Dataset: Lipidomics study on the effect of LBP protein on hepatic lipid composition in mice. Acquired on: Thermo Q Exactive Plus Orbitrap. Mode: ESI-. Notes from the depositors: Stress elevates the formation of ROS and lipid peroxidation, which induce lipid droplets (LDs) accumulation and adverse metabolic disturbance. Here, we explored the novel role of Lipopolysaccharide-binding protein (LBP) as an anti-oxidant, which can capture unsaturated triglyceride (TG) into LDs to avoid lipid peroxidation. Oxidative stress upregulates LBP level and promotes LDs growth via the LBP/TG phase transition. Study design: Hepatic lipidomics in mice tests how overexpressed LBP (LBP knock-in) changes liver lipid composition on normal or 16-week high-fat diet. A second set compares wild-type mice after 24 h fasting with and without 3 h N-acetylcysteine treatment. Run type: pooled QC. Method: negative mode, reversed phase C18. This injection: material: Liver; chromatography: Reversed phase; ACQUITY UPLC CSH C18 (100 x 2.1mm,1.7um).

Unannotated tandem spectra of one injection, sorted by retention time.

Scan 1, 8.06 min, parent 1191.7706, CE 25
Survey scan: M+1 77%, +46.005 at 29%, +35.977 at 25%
# Product m/z	Height
915.600	100
969.609	79
221.154	54
607.402	31
751.442	29
697.432	24
277.181	24
533.276	20
205.159	16
1191.768	13
389.234	11
479.265	7
709.431	7
968.600	6
222.158	6
655.426	4
275.165	4

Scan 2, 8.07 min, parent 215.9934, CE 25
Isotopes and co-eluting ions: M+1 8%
# Product m/z	Height
215.993	100
144.008	2

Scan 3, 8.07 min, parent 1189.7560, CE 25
# Product m/z	Height
221.154	100
967.596	99
1189.756	71
913.586	70
301.213	10
257.154	9
220.147	5
605.383	4

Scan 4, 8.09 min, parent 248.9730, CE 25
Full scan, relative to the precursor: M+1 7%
# Product m/z	Height
248.973	100
249.034	1
248.911	1
249.149	1

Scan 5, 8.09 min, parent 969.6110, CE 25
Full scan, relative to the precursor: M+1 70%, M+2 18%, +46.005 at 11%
# Product m/z	Height
969.610	100
751.443	62
533.276	47
205.159	21
315.108	8
709.432	8
491.265	7
763.445	7
95.013	6
301.217	3
545.276	3
83.012	3

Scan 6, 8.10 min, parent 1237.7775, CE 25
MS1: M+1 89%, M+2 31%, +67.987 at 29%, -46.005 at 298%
# Product m/z	Height
915.602	100
969.609	67
221.155	24
301.227	23
344.794	21
1120.080	21
1045.577	20
446.184	18
220.801	16

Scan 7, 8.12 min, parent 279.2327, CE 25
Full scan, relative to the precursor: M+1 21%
# Product m/z	Height
279.233	100
279.159	3
279.125	2
279.202	2

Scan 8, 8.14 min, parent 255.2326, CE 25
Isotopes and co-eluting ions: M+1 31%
# Product m/z	Height
255.232	100
158.999	2

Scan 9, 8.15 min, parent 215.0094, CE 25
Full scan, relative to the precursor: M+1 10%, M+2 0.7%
# Product m/z	Height
215.009	100
215.128	1
214.960	1

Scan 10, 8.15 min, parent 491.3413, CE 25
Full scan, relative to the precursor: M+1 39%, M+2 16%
# Product m/z	Height
433.263	100

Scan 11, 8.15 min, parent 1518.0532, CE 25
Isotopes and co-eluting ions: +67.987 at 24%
# Product m/z	Height
303.233	100
279.233	49
763.513	46
762.506	43
301.217	40
304.236	33
736.499	11
255.234	11
280.237	10
737.490	9
302.223	7
476.280	7
78.958	5
259.244	5
199.093	4

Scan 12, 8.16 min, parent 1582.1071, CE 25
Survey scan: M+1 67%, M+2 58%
# Product m/z	Height
279.233	100
766.540	90
277.217	88
740.524	83
255.232	23
301.233	15
281.247	9
766.395	8
826.554	7
110.940	6
426.829	6
1323.496	6
507.950	6
422.324	6
484.280	6
84.358	5
104.808	5

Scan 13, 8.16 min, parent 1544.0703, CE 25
# Product m/z	Height
279.233	100
303.233	73
329.250	56
277.216	54
788.524	54
740.522	54
762.504	43
728.526	37
301.211	28
255.231	17
241.218	16
476.278	13
98.271	11
301.246	11
91.793	10
78.671	10
1039.812	10
111.562	10
1189.337	10
550.514	9
144.899	9
474.141	9

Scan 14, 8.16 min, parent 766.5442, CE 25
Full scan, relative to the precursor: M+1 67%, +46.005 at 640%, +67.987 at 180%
# Product m/z	Height
279.233	100
766.536	29
281.248	9
277.218	5

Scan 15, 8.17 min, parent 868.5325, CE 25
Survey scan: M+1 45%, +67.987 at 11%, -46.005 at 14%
# Product m/z	Height
112.985	100

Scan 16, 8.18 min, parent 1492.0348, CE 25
# Product m/z	Height
736.492	100
301.217	99
255.233	55
452.278	13
257.227	12
229.014	6
301.257	4

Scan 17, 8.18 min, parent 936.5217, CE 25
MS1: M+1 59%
# Product m/z	Height
112.985	100
301.208	16
180.972	12
922.662	5
730.876	4
79.011	4

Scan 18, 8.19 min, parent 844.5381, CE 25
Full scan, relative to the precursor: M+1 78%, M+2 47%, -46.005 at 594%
# Product m/z	Height
844.535	100
279.233	46
255.233	33
89.023	17
391.226	16
88.003	14
455.270	9
784.537	9
301.219	9
669.322	9
683.208	8
586.043	8
132.857	8
252.795	7
248.743	7
222.786	7
433.939	7
294.898	7
184.958	7

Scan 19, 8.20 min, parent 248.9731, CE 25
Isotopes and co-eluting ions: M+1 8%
# Product m/z	Height
248.973	100
249.036	1
249.021	1
249.150	1

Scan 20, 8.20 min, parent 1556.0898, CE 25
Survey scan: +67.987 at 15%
# Product m/z	Height
740.524	100
277.217	80
255.233	26
480.309	7
800.545	5

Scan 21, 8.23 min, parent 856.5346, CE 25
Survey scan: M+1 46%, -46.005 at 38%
# Product m/z	Height
112.985	100
301.212	48
788.515	9
719.450	8

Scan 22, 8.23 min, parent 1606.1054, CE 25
# Product m/z	Height
790.540	100
740.524	91
277.217	82
255.233	58
327.233	52
480.310	17
283.243	15
301.230	5
168.042	4
850.559	4
87.837	4

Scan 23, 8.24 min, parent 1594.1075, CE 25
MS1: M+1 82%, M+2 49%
# Product m/z	Height
790.539	100
279.233	82
728.524	82
327.233	50
255.233	25
241.218	22
283.244	18
301.219	13
480.309	12
788.534	11
329.249	8
466.296	6
87.838	4
778.541	4
98.271	4

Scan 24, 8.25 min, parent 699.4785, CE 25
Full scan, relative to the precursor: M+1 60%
# Product m/z	Height
699.478	100
235.133	4
585.789	4
299.865	4
451.904	3
144.898	3

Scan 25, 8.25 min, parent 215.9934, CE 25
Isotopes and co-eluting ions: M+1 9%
# Product m/z	Height
215.993	100
144.008	2

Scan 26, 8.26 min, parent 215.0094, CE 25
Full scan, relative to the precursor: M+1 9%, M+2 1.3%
# Product m/z	Height
215.009	100
215.127	1
214.960	1

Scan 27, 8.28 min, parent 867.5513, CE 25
# Product m/z	Height
867.539	100
554.451	75
790.536	74
294.888	67
106.135	66
696.827	66
113.843	56

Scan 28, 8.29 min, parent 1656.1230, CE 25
# Product m/z	Height
790.539	100
791.543	96
327.233	89
255.233	59
283.243	30
328.236	28
480.310	16
256.236	11
284.247	9
481.312	6
229.196	4

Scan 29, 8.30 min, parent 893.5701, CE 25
# Product m/z	Height
88.003	100
87.008	37
301.208	15
893.562	8
255.234	8
790.537	7
327.234	7
726.291	6
791.562	5
301.249	4

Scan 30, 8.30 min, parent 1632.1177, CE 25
# Product m/z	Height
790.539	100
766.539	91
277.216	50
327.232	49
279.233	40
255.234	34
281.248	21
480.308	18
283.242	18
838.006	9
1004.603	8
301.222	8
915.295	8
173.926	8
193.019	8
86.563	8
84.981	7
84.430	7
265.489	7
91.722	6

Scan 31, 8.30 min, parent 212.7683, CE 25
# Product m/z	Height
115.849	100
126.991	100
83.378	90

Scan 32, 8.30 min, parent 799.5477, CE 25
# Product m/z	Height
799.550	100
307.264	89
281.248	86
279.233	83
309.280	73
144.892	10
645.953	7
152.995	6
614.217	6
772.396	6
110.933	6
598.562	6
366.091	5

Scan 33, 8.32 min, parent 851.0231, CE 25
# Product m/z	Height
327.233	100
255.233	74
790.540	67
791.544	48
283.243	39
328.236	22
480.310	19
256.236	10
284.247	8
229.196	6
168.042	6
481.314	5
224.068	4

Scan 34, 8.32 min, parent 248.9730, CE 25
# Product m/z	Height
248.973	100
248.911	1
249.149	1
249.033	1

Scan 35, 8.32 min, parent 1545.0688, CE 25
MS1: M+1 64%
# Product m/z	Height
279.233	100
738.509	29
739.513	26
280.236	26
476.281	4

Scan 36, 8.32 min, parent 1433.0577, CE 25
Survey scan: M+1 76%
# Product m/z	Height
627.500	100
790.539	77
327.232	41
255.232	23
283.242	13
301.217	13
480.311	8
386.237	4

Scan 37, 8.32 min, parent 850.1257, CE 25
# Product m/z	Height
790.540	100
327.233	97
255.233	61
283.243	34
480.310	19
229.196	5
168.042	5

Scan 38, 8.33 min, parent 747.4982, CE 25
# Product m/z	Height
687.545	100
168.042	11

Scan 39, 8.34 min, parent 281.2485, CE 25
# Product m/z	Height
281.248	100
237.152	2

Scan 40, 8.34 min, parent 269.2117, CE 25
# Product m/z	Height
269.212	100
225.223	4

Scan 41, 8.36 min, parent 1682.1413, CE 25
# Product m/z	Height
327.233	100
790.540	59
817.559	58
816.555	57
791.544	54
281.249	37
283.243	33
255.233	32
328.236	31
284.247	9
282.252	9
480.310	8
506.323	7
256.236	5
481.312	4

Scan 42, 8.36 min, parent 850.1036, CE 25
# Product m/z	Height
327.233	100
790.540	96
255.233	61
283.243	35
480.310	19
229.196	4
168.043	4

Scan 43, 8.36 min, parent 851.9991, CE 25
# Product m/z	Height
791.543	100
327.233	85
328.236	84
255.233	80
256.236	45
792.545	45
283.243	34
284.246	27
481.313	18
480.309	14
329.240	8
168.041	7
790.542	6
224.069	6
229.196	5
87.949	4

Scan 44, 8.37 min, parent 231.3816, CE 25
# Product m/z	Height
187.941	100
99.925	58
115.920	55
175.941	47
144.923	29
116.927	28
143.951	25
186.933	19
157.930	14
100.932	10

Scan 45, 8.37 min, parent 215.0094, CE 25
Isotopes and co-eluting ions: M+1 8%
# Product m/z	Height
215.009	100
215.128	1
214.960	1
215.048	1
215.057	1

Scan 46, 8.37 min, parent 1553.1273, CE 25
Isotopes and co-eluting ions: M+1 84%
# Product m/z	Height
687.545	100
790.540	8
168.042	5
327.233	4

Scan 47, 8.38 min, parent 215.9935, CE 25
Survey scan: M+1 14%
# Product m/z	Height
215.993	100
144.008	2

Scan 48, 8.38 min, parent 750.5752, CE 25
# Product m/z	Height
690.549	100
227.201	58
255.233	56
329.249	14
303.233	13
689.552	12
688.549	10
168.042	8
241.218	7

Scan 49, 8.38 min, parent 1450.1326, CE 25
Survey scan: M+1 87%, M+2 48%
# Product m/z	Height
687.545	100

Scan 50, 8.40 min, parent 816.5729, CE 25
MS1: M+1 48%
# Product m/z	Height
327.233	100
816.563	90
281.248	88
279.233	76
283.243	40
506.325	17
168.042	6
229.196	6
112.985	6
255.234	5
554.347	4
224.069	4

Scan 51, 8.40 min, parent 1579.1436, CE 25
# Product m/z	Height
687.545	100
688.549	77
168.042	8
327.233	8
817.555	8
816.553	7
281.248	4

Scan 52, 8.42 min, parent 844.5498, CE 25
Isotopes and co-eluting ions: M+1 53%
# Product m/z	Height
844.550	100
419.257	49
327.233	48
283.268	46
152.995	14
534.320	10
463.225	9
516.309	4
194.022	4
78.958	3
229.196	3
277.217	2
250.048	2
255.233	2
279.233	2
134.984	2

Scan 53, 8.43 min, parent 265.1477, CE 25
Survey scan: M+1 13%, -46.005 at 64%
# Product m/z	Height
265.148	100
96.959	6

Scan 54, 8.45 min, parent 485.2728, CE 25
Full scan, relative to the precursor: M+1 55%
# Product m/z	Height
115.920	100
116.927	98
485.273	60
100.933	5

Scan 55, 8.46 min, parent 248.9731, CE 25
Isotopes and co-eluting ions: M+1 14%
# Product m/z	Height
248.973	100
249.035	1
249.149	1

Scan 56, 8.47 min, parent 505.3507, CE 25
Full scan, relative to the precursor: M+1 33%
# Product m/z	Height
505.351	100
301.216	13
459.323	3
110.934	3
253.216	3
279.234	3

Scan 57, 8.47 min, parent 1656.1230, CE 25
# Product m/z	Height
790.540	100
791.543	96
327.233	81
255.233	51
283.243	25
328.236	22
480.311	16
256.236	10
284.248	9
301.218	6
851.565	5
481.314	4

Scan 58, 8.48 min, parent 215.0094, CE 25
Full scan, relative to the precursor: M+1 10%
# Product m/z	Height
215.009	100
215.128	1
214.960	1
215.048	1
215.058	1

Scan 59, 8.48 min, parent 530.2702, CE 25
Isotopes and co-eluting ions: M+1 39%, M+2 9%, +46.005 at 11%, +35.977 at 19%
# Product m/z	Height
115.920	100
99.925	54
530.265	49
116.928	44
485.272	23
144.922	23
486.282	17
117.936	12
301.242	8
301.206	7
486.358	6
456.353	5
100.933	4
525.131	4
478.287	4
177.919	4

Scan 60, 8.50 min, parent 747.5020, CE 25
# Product m/z	Height
687.545	100
168.042	10
